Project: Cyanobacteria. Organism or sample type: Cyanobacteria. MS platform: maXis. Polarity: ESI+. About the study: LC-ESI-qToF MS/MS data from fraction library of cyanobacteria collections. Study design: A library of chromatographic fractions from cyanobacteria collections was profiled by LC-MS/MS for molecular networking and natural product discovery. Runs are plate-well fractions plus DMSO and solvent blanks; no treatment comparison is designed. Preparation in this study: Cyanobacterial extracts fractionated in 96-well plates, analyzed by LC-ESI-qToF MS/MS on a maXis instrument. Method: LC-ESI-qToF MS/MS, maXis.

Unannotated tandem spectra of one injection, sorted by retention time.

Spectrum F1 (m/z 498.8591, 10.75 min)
+++ (25-100%): 226.9515
++ (5-25%): 496.3308, 463.7698, 458.9503, 457.1318, 430.9091, 362.9273, 294.9377, 252.8720, 227.9538, 175.0131, 158.9632
+ (0-5%): 441.2963, 184.8859

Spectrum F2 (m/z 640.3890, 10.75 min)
+++ (25-100%): 638.6094, 638.4000, 637.4277, 637.3642, 591.2953, 362.9298, 330.2433, 283.2616, 270.9746, 255.2186, 232.9778, 226.9545, 217.1053, 214.1517

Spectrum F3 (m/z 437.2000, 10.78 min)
+++ (25-100%): 435.3049, 367.8964, 320.8647, 315.1591, 302.2131, 300.9762, 252.8697, 244.1261, 222.8838, 185.8895, 172.1138, 171.0063, 170.9516, 122.0957

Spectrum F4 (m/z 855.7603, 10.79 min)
+++ (25-100%): 441.2983
++ (5-25%): 442.3007, 315.1563, 226.9531
+ (0-5%): 608.9020, 515.8855, 443.3068, 438.4968, 430.9116, 419.3185, 355.2837, 242.9258, 158.9676

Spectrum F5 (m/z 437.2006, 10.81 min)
+++ (25-100%): 435.3015, 434.3556, 434.2985, 434.2520, 411.0102, 385.2772, 301.8953, 300.9626, 242.2865, 232.0444, 230.9940, 216.9245, 185.8945, 184.8825

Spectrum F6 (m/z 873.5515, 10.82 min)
+++ (25-100%): 457.2637, 455.3114, 441.2968, 226.9492
++ (5-25%): 870.6084, 457.3262, 456.3141, 442.3001, 346.7965, 315.1616, 243.9412, 218.9217, 135.0083, 133.1033

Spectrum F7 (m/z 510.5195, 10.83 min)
+++ (25-100%): 508.5808, 471.1021, 442.3004, 441.2990
++ (5-25%): 507.8145, 493.5540, 493.1557, 492.5453, 472.1058, 319.1494, 283.3206, 282.3158, 208.8922, 154.9910

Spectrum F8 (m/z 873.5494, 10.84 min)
+++ (25-100%): 457.2670, 456.3158, 455.3141, 442.3031, 441.3000, 226.9521
++ (5-25%): 873.5444, 473.3401, 457.3155, 456.8560, 455.2749, 430.9150, 362.9238, 265.9602

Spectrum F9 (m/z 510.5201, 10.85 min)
+++ (25-100%): 508.5847, 441.2982
++ (5-25%): 508.3317, 507.8028, 507.3241, 492.5632, 471.1009, 443.3101, 442.3020, 371.1635, 286.3036, 282.3131, 254.2845, 226.9525

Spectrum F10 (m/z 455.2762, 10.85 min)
+++ (25-100%): 453.4826, 453.2934, 452.2529, 419.2420, 413.2603, 387.1609, 385.1854, 371.1637, 320.8786, 304.9721, 285.3214, 195.1451, 189.0239, 181.9547

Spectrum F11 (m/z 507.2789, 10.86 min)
+++ (25-100%): 492.5641, 441.2953, 437.2350, 258.2763
++ (5-25%): 504.4989, 504.3246, 491.4508, 443.7216, 442.3036, 370.8632, 341.3597, 315.1487, 254.2806, 232.9846

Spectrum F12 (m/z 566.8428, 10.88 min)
+++ (25-100%): 430.9119, 362.9254, 294.9397, 226.9517
++ (5-25%): 564.6098, 532.3503, 524.8568, 364.9319, 363.9260, 265.9639, 173.0879, 159.9710, 158.9612, 150.1297

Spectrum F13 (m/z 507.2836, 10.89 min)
+++ (25-100%): 507.2804, 442.3007, 441.2954, 254.2820, 226.9556
++ (5-25%): 504.5299, 493.5490, 492.5425, 439.1500, 371.1660, 300.9955, 282.3129, 254.1388, 155.0695

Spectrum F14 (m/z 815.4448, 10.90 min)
+++ (25-100%): 785.4952, 718.8450, 700.4545, 678.8820, 677.5555, 583.8772, 499.3299, 455.3130, 390.4617, 362.9209, 234.9061, 226.9470, 150.1371, 135.0035

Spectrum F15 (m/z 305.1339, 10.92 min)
+++ (25-100%): 303.1398, 303.1092, 287.9987, 233.1508, 227.1237, 219.1798, 212.2315

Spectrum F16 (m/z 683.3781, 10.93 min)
+++ (25-100%): 680.9099, 650.4040, 597.3175, 479.2563, 471.7768, 442.8618, 439.1935, 412.1183, 330.2469, 255.9406, 226.9557, 175.9582, 158.9596, 150.1293

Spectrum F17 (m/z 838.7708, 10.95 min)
+++ (25-100%): 702.8681, 362.9301, 226.9514
++ (5-25%): 771.4750, 634.8729, 568.8976, 566.8820, 528.5175, 498.9007, 493.3065, 363.9348, 265.9636, 213.0217, 158.9652

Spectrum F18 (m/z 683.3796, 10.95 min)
+++ (25-100%): 645.8843, 556.8754, 430.9212, 415.1228, 375.1525, 362.9245, 329.2407, 311.3024, 297.2743, 269.0733, 243.9401, 226.9535, 158.9698, 136.1063

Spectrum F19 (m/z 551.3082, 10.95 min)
+++ (25-100%): 549.3542, 548.6130, 548.3843, 494.5514, 493.5458, 492.5536, 481.2610, 457.4138, 298.3474, 282.3277, 259.1123, 254.2851, 130.1566, 123.0983

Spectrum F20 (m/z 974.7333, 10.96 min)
+++ (25-100%): 702.8625, 362.9254, 226.9518
++ (5-25%): 971.5827, 939.6498, 906.8381, 838.8401, 770.8469, 539.6118, 441.3089, 439.5086, 434.9076, 430.9195, 300.9767

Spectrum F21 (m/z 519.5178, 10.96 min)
+++ (25-100%): 517.3708, 516.3578, 485.2751, 455.3109, 441.2990, 307.8985, 270.3124, 240.2682, 185.1277
++ (5-25%): 500.3175, 454.1730, 371.2859, 241.2689, 226.9553

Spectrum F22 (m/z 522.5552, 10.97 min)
+++ (25-100%): 456.3186, 455.3145
++ (5-25%): 520.5596, 520.4883, 520.3387, 519.8361, 519.5587, 488.3208, 456.1461, 441.3098, 388.8546, 270.3151, 268.2977, 142.9419

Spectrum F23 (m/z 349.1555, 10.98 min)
+++ (25-100%): 347.1696, 346.3129, 303.0508, 240.2621, 227.1935, 221.1438, 216.9303, 203.0985, 199.0586, 188.1390, 116.1036
++ (5-25%): 347.2712, 347.1321

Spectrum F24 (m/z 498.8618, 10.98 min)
+++ (25-100%): 456.3211, 455.3139, 362.9260, 226.9518
++ (5-25%): 496.5446, 496.3552, 495.5620, 457.1239, 455.3815, 432.9177, 294.9391, 254.2859, 188.1035, 158.9644

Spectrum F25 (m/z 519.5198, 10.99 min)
+++ (25-100%): 517.4700, 517.3680, 517.0670, 482.3249, 455.3120, 416.2702, 387.9096, 333.9500, 269.2981, 268.3163, 240.2683
++ (5-25%): 500.3657, 325.0695, 226.9577

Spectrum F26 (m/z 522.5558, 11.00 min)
+++ (25-100%): 455.3143
++ (5-25%): 519.8396, 519.5540, 488.3473, 456.8518, 456.3159, 455.4963, 443.3202, 441.2934, 284.3080, 282.3121, 270.3108, 226.9568, 130.1564

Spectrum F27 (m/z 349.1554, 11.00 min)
+++ (25-100%): 347.2523, 347.1727, 347.1410
++ (5-25%): 307.2806, 208.1424, 160.1329, 151.0925

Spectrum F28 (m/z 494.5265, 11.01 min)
+++ (25-100%): 456.3159, 455.3143, 226.9507
++ (5-25%): 492.3111, 491.3223, 457.3223, 430.9290, 429.1673, 292.9301, 276.1551, 252.8794, 184.8894, 166.0860, 158.9658

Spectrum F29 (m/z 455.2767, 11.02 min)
+++ (25-100%): 453.2889, 453.2143, 452.8083, 452.3258, 452.2793, 441.3228, 414.2594, 413.2639, 389.0548, 315.1580, 250.0337, 232.1444, 193.0307, 184.8921

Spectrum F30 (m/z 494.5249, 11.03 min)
+++ (25-100%): 455.3134
++ (5-25%): 456.3191, 362.9384, 242.2833, 226.9518, 197.0763, 110.9108
+ (0-5%): 491.2973, 481.2640, 474.3363, 436.4797, 424.1742, 357.1502, 340.0311

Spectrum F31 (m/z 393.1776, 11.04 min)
+++ (25-100%): 390.2484, 333.2195, 313.0125, 308.7784, 303.2309, 293.8909, 262.2212, 256.9599, 226.9593, 204.0863, 158.9617, 149.0198, 132.9976, 123.9405

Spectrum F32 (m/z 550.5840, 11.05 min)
+++ (25-100%): 547.8733, 547.4279, 547.3798, 511.2924, 508.5216, 492.5501, 481.2617, 464.9713, 350.2430, 320.6902, 268.1435, 253.2939, 187.0571, 130.1578

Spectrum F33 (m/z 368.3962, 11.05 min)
+++ (25-100%): 326.1357, 325.3354, 322.9065, 301.1661, 300.9573, 235.1275, 231.0845, 217.0826, 201.0706, 192.1167, 184.8920, 145.0548

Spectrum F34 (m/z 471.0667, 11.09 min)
+++ (25-100%): 469.3167, 469.2929, 286.0351, 265.9586, 226.9531, 200.9534, 172.1149
++ (5-25%): 468.5181, 428.2842, 403.1374, 266.9713, 259.1144, 183.0996, 162.9951

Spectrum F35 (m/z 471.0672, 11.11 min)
+++ (25-100%): 469.3845, 469.3285, 469.2954, 469.2565, 468.3091, 268.9637, 172.1151, 116.0506
++ (5-25%): 428.1936, 371.1653, 286.0401, 265.9624, 200.9501, 174.1186

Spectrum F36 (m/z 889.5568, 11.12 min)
+++ (25-100%): 887.5566, 455.3135, 226.9539
++ (5-25%): 887.6599, 885.5325, 751.0679, 609.2654, 592.2490, 591.2681, 557.8449, 476.3515, 456.8587, 456.3176, 437.8605

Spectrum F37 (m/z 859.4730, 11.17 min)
+++ (25-100%): 442.2950, 441.2935, 438.4999, 226.9522
++ (5-25%): 857.7080, 838.8521, 719.8362, 582.8603, 448.9037, 439.5074, 328.9797, 278.9519, 158.9638, 150.1301

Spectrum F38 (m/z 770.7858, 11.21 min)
+++ (25-100%): 566.8918, 498.9033, 430.9146, 226.9523
++ (5-25%): 767.6313, 634.8773, 599.4235, 517.3790, 500.9352, 431.9224, 362.9308, 300.9830, 286.8461, 158.9629

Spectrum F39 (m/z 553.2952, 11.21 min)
+++ (25-100%): 551.6276, 551.3576, 550.6282, 498.2771, 497.2784
++ (5-25%): 520.8921, 493.5494, 492.5490, 441.2155, 296.3345, 283.3290, 268.3068, 254.1462, 132.1682

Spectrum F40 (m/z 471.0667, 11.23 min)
+++ (25-100%): 469.3290
++ (5-25%): 469.3899, 469.2681, 469.1500, 468.5155, 468.4134, 468.2627, 427.2777, 288.0354, 270.9761, 265.9605, 226.9527, 172.1156, 116.0504

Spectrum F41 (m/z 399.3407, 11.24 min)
+++ (25-100%): 397.7358, 397.2243, 397.1983, 397.1404, 372.3632, 330.2043, 283.2568, 269.3024, 226.9534, 175.9507, 158.9669, 105.0719, 103.0551, 90.9816

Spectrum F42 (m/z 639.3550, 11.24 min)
+++ (25-100%): 569.3174, 430.9175, 416.9477, 410.2031, 371.1590, 364.9369, 311.2986, 284.2639, 283.2911, 283.2654, 265.9599, 231.1023, 226.9510, 135.1074

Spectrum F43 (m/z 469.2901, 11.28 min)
+++ (25-100%): 467.5397, 467.3695, 467.3069, 466.8186, 466.3165, 466.2469, 427.2734, 404.9768, 373.2227, 304.0655, 265.9628, 226.9547, 172.1157, 158.9613

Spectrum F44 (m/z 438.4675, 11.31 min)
+++ (25-100%): 405.7224, 372.3435, 371.1584, 347.7373, 300.9761, 218.9094, 214.2598, 185.8886, 172.1109, 160.1149
++ (5-25%): 436.2432, 424.1774, 337.1382, 141.1656

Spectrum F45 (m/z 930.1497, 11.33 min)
+++ (25-100%): 927.9789, 835.8635, 651.3104, 573.1658, 511.5596, 510.5579, 403.2828, 372.1051, 371.0998, 359.0201, 356.0717, 355.0696, 301.2171, 226.9510

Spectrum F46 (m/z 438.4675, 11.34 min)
+++ (25-100%): 436.2385, 371.1602, 368.1894, 336.7654, 332.2206, 321.8625, 316.1628, 300.9596, 282.9568, 243.9359, 232.9800, 225.1433, 167.0047, 146.9801

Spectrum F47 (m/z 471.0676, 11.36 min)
+++ (25-100%): 469.3283, 172.1160
++ (5-25%): 469.3827, 468.2932, 468.1075, 458.0726, 265.9630, 232.9815, 226.9484, 216.9271, 208.0790, 173.1192, 129.1459, 116.0511

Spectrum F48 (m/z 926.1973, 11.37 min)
+++ (25-100%): 651.8447, 511.5573, 510.5617, 445.1158, 429.0915, 373.0990, 372.1092, 371.1019, 356.0671, 355.0715, 297.0804, 285.0097, 226.9488, 223.0647

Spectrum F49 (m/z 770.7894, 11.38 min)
+++ (25-100%): 566.8890, 498.9007, 430.9151, 226.9514, 158.9628
++ (5-25%): 767.7048, 727.3307, 548.4887, 495.3321, 415.3009, 362.9274, 294.9415, 294.8846, 103.0412

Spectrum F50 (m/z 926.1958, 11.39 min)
+++ (25-100%): 445.1255, 371.1057, 355.0726, 281.0505, 226.9517
++ (5-25%): 921.9886, 511.5622, 510.5628, 430.9101, 429.0876, 357.0720, 341.0217, 267.0029, 158.9619

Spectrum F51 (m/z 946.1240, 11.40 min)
+++ (25-100%): 943.6677, 942.5159, 870.5806, 719.8582, 673.8815, 566.8741, 542.1315, 512.5780, 510.5562, 430.9145, 421.3264, 286.1791, 226.9482, 158.9632

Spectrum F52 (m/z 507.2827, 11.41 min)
+++ (25-100%): 505.5118, 505.3339, 504.3527, 493.5483, 492.5457, 472.3833, 469.3284, 441.2985, 437.2380, 310.3498, 286.3020, 283.3142, 258.2783, 254.2816

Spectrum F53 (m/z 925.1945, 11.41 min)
+++ (25-100%): 923.0224, 922.0164, 510.5591, 445.1155, 430.0851, 372.1077, 371.1036, 359.0298, 356.0707, 355.0669, 281.0549, 226.9530, 225.0452, 158.9611

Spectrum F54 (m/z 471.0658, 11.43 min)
+++ (25-100%): 469.3249
++ (5-25%): 435.2412, 270.9713, 265.9636, 172.1151
+ (0-5%): 441.7570, 431.8568, 425.9195, 385.1816, 329.1630, 327.3643, 175.0172, 128.1457, 118.0470

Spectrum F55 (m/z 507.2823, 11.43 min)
+++ (25-100%): 504.3066, 493.5563, 492.5430, 469.3266, 441.2956, 439.1955, 300.9750, 286.3331, 283.3228, 282.3130, 268.3053, 254.2804, 226.9587, 174.9093

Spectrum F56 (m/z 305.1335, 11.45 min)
+++ (25-100%): 303.2368, 303.1927, 303.1420, 297.2865, 265.0760, 216.1302, 91.0516

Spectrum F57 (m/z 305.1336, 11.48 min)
+++ (25-100%): 303.2234, 303.1966, 303.1372, 303.0955, 222.1386, 212.2435, 175.0308, 149.0279, 91.0555, 90.9758

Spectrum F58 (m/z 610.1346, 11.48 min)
+++ (25-100%): 356.0722, 355.0706, 299.0599, 281.0540, 266.9994, 240.0921, 221.0857, 149.0435
++ (5-25%): 404.9119, 400.9837, 372.1074, 357.0674, 326.9669, 285.0072

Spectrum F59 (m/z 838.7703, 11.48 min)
+++ (25-100%): 566.8861, 362.9288, 226.9514
++ (5-25%): 770.8674, 702.8601, 636.8768, 634.8738, 498.8918, 429.2323, 321.1423, 229.0020, 173.0728, 158.9610, 122.1021

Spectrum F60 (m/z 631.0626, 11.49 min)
+++ (25-100%): 498.9012, 430.9163, 362.9265, 226.9529, 158.9646
++ (5-25%): 627.4391, 614.1149, 588.9282, 566.9169, 472.3181, 377.3355, 214.0764, 213.1720, 159.9664

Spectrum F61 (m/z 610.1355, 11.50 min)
+++ (25-100%): 356.0700, 355.0696
++ (5-25%): 578.1215, 577.1231, 400.9865, 371.1007, 357.0698, 299.0618, 285.0091, 281.0517, 266.9982, 239.0955, 221.0858, 149.0452

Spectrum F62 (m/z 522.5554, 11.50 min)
+++ (25-100%): 520.8169, 520.5352, 519.5490, 502.8149, 480.5193, 455.3133, 442.2888, 287.1521, 270.9846, 269.2810, 254.2873, 252.8785, 216.9325, 204.9536

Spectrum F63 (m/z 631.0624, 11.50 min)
+++ (25-100%): 629.4951, 430.9129, 362.9251, 294.9391, 226.9502, 158.9640
++ (5-25%): 628.3792, 473.3992, 453.1709, 399.2479, 300.9720, 270.9804, 213.1399, 171.0162

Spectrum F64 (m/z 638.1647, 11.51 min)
+++ (25-100%): 636.4426, 635.1101, 634.4648, 569.3087, 430.9106, 363.9375, 362.9263, 333.9526, 272.1715, 227.9492, 226.9526, 158.9626, 116.0754, 90.9814

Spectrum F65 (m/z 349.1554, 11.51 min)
+++ (25-100%): 347.2506, 347.1706, 347.1326, 346.2878, 279.1478, 265.9742, 263.1201, 197.2013, 177.1109, 160.1701, 160.1374, 140.0708

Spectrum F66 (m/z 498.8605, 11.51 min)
+++ (25-100%): 455.3122, 226.9505
++ (5-25%): 496.8240, 496.5470, 496.3168, 468.7831, 463.7695, 456.3124, 434.2711, 430.9131, 362.9234, 227.9492, 213.0179, 158.9651

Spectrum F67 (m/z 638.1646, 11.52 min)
+++ (25-100%): 636.1061, 635.1063, 634.4633, 430.9114, 362.9260, 226.9516, 158.9632
++ (5-25%): 569.3051, 553.2860, 435.9261, 300.9686, 295.9464, 294.9352, 125.1077

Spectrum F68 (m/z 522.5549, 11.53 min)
+++ (25-100%): 520.5551, 520.3251, 519.5590, 519.3223, 461.4152, 435.4901, 405.2764, 372.1351, 357.2160, 301.1785, 239.1275, 238.1716, 184.8865, 158.9786

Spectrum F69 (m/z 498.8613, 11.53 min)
+++ (25-100%): 226.9519
++ (5-25%): 496.3396, 496.3110, 463.7773, 458.9696, 457.3148, 456.3165, 455.3103, 455.1324, 362.9259, 294.9394, 228.9664, 227.9503, 158.9641

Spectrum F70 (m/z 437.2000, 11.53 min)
+++ (25-100%): 435.2202, 434.7348, 434.2413, 407.3176, 373.2028, 371.1624, 365.4490, 353.3011, 320.8669, 317.1955, 302.9801, 188.9904, 163.9945, 122.0974

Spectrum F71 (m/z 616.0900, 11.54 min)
+++ (25-100%): 614.1752, 613.3391, 613.1802, 403.9789, 358.0679, 357.0674, 356.0707, 355.0676, 299.0597, 147.0642
++ (5-25%): 268.0005, 223.0772, 221.0822, 149.0486

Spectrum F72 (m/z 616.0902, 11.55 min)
+++ (25-100%): 614.1791, 613.3404, 613.1815, 359.0661, 358.0677, 357.0684, 356.0689, 355.0697, 301.0623, 300.0668, 286.0046, 240.0987, 221.0846
++ (5-25%): 266.9954

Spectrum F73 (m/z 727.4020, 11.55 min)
+++ (25-100%): 725.6013, 725.4465, 698.4715, 690.9753, 686.4364, 685.4221, 657.5887, 592.8170, 589.4298, 555.8920, 430.9110, 399.2001, 394.1796, 226.9523

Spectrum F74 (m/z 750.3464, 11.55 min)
+++ (25-100%): 712.3814, 711.3775, 710.3788, 709.3787
++ (5-25%): 702.8610, 693.3495, 539.9190, 362.9310, 285.1060, 248.1551, 243.9494, 226.9485, 158.9619, 135.0036

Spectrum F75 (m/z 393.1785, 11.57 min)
+++ (25-100%): 391.3095, 391.2356, 391.1010, 381.7539, 344.2216, 323.1168, 279.1014, 261.2095, 226.9532, 174.9360, 164.1121, 158.9653, 149.0191, 90.9779

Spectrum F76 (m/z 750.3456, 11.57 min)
+++ (25-100%): 711.3795, 710.3817, 709.3768
++ (5-25%): 748.5049, 746.8427, 740.3441, 712.3804, 695.3431, 693.3441, 521.2227, 447.9076, 442.3029, 226.9546, 158.9674

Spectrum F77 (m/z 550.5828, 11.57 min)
+++ (25-100%): 503.2794, 503.2437, 493.5531, 492.5455, 483.3512, 482.2964, 481.2649, 464.5089, 382.1466, 289.1787, 281.9317, 254.2877, 226.9496, 130.1617

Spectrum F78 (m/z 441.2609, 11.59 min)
+++ (25-100%): 439.5068, 439.4513, 438.5017, 438.2398, 372.1758, 371.1585, 286.3125, 265.9703, 218.9174, 130.9923
++ (5-25%): 397.3529, 282.3239, 275.1328, 135.0005

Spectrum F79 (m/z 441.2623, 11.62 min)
+++ (25-100%): 439.5069, 439.2806, 439.2471, 438.5018, 438.2436, 401.2770, 371.1594, 325.3370, 315.1462, 265.9737, 237.1109, 226.9586, 210.9955, 172.1146

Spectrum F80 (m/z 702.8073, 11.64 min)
+++ (25-100%): 699.4857, 430.9155, 362.9251, 226.9517
++ (5-25%): 700.4601, 698.9874, 698.4844, 566.8928, 498.8952, 437.2808, 385.1653, 363.9326, 226.9164, 158.9638

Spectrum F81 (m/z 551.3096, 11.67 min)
+++ (25-100%): 549.4193, 549.3315, 548.6177, 548.5867, 493.5497, 492.5445, 481.2610, 469.3610, 414.2697, 298.3404, 226.9473, 216.9557, 133.0980, 129.9879

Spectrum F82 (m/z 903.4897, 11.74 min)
+++ (25-100%): 702.8654, 627.2662, 626.2694, 625.2646, 607.2525, 566.2438, 565.2436, 538.2554, 537.2493, 503.2423, 430.9126, 226.9508
++ (5-25%): 770.8531, 567.2477

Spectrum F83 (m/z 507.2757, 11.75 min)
+++ (25-100%): 493.5439, 492.5483, 469.3481, 469.3158, 466.4953, 437.2361, 286.3116, 282.3158, 258.2812, 256.2581, 255.2823, 254.2821, 240.2730, 188.1086

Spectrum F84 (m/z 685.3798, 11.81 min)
+++ (25-100%): 683.4326
++ (5-25%): 682.5585, 615.5267, 484.9674, 379.9221, 331.1707, 327.3044, 324.9008, 265.9586, 226.9530, 197.9877, 186.8911, 173.1201, 158.9617

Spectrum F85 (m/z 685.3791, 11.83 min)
+++ (25-100%): 683.4364, 226.9520
++ (5-25%): 682.4350, 538.7202, 498.9078, 430.9128, 429.0787, 362.9299, 356.0778, 297.2894, 285.0099, 258.0533, 225.0518, 158.9645

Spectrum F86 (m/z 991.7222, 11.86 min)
+++ (25-100%): 226.9520
++ (5-25%): 915.0596, 787.8344, 770.8618, 719.8561, 622.8367, 591.2808, 453.8993, 447.9019, 441.3127, 430.9063, 362.9227, 243.9410, 158.9617

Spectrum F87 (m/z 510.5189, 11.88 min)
+++ (25-100%): 508.5431
++ (5-25%): 508.3235, 507.3279, 493.5559, 492.5517, 453.7840, 441.2881, 338.3756, 286.3116, 282.3156, 258.2743, 256.2597, 254.2800, 240.2674

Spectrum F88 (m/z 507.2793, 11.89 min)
+++ (25-100%): 505.5383, 492.5451, 469.3326, 441.3023, 437.2316, 435.2528, 311.2047, 286.3080, 284.2904, 282.3192, 258.2790, 256.2628, 254.2859, 226.9468

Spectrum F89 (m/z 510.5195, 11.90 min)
+++ (25-100%): 508.5471
++ (5-25%): 507.3103, 492.5482, 471.1037, 442.3019, 441.2983, 284.2951, 282.3167, 256.2656, 254.2847
+ (0-5%): 493.5675, 286.3072, 242.9267, 226.9529

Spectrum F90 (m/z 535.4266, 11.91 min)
+++ (25-100%): 533.5750, 533.5443, 533.3637, 532.3461, 520.5658, 492.5508, 368.1271, 332.1420, 265.9619, 243.9452, 226.9489, 217.1121, 175.9590, 158.9644

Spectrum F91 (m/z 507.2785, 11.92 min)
+++ (25-100%): 505.3264, 492.5536, 475.3248, 463.2486, 441.3041, 437.2337, 371.1573, 284.2962, 283.3260, 282.3146, 258.2744, 256.2598, 254.2876, 226.2509
